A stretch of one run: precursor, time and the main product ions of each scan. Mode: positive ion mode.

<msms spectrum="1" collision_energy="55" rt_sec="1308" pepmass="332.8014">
<mz_values>56.479 57.881 78.439 97.699 108.893 138.420 217.807 246.423 256.758</mz_values>
<intensity_values>77 74 83 88 97 96 93 100 100</intensity_values>
</msms>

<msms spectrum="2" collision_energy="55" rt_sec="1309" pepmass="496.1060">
<mz_values>62.349 62.724 68.525 91.650 115.601 125.330 136.457 176.965 205.101</mz_values>
<intensity_values>73 85 68 80 83 83 96 82 100</intensity_values>
</msms>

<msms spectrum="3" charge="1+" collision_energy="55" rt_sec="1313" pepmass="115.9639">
<mz_values>55.055 57.936 59.050 62.990 69.071 70.066 72.938 73.930 74.938 75.027 75.926 78.998 81.001 88.076 92.949 93.037 94.036 97.008</mz_values>
<intensity_values>15 4 7 4 3 5 3 3 14 34 3 6 3 4 5 100 3 37</intensity_values>
</msms>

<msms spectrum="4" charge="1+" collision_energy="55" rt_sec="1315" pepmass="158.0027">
<mz_values>52.001 54.239 59.000 61.745 99.682 112.691</mz_values>
<intensity_values>67 75 83 84 100 97</intensity_values>
</msms>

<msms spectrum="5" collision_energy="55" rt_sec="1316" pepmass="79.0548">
<mz_values>51.024 53.039 54.043 55.019 61.011 63.998 73.065 77.039 79.055</mz_values>
<intensity_values>1 24 1 2 1 2 1 5 100</intensity_values>
</msms>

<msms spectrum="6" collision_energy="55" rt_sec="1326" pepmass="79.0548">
<mz_values>50.016 51.024 53.039 54.043 55.019 63.998 77.039 79.055</mz_values>
<intensity_values>1 5 35 1 2 1 5 100</intensity_values>
</msms>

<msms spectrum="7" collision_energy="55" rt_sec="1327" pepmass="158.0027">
<mz_values>55.935 71.930 72.938 78.998 90.948 97.008 106.992 107.951 108.958 111.023 113.964 120.024 125.002 125.961 128.951 135.945 146.961 148.018</mz_values>
<intensity_values>51 6 18 12 17 100 10 5 7 3 4 9 27 8 6 2 6 3</intensity_values>
</msms>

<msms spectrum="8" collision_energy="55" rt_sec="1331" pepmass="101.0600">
<mz_values>54.733 75.917 96.194</mz_values>
<intensity_values>92 100 100</intensity_values>
</msms>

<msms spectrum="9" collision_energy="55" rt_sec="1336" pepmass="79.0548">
<mz_values>50.016 51.024 53.039 54.043 55.019 61.011 63.998 77.039 79.055</mz_values>
<intensity_values>1 4 31 1 2 1 2 5 100</intensity_values>
</msms>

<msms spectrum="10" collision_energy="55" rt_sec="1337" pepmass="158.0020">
<mz_values>51.724 62.734 65.179 71.122 82.811 89.223 92.713</mz_values>
<intensity_values>62 72 75 79 100 79 83</intensity_values>
</msms>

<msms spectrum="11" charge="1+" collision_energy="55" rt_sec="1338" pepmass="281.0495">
<mz_values>64.798 91.220 99.430 106.170 172.339 172.989</mz_values>
<intensity_values>81 89 86 87 100 93</intensity_values>
</msms>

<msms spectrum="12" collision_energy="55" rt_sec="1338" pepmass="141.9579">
<mz_values>50.017 50.303 52.586 60.481 61.973 68.445 73.490 76.525 100.148</mz_values>
<intensity_values>78 79 89 86 85 90 97 83 100</intensity_values>
</msms>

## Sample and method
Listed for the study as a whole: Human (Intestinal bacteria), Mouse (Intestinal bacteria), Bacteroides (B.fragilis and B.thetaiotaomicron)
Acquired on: Thermo Q-Exactive HF
Sample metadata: treatment: 13C-labelled inulin tracer; material: microbial cells; method: Fmoc-derivatization-LC-HRMS; time: 24 h; sample source: mouse feces
Title: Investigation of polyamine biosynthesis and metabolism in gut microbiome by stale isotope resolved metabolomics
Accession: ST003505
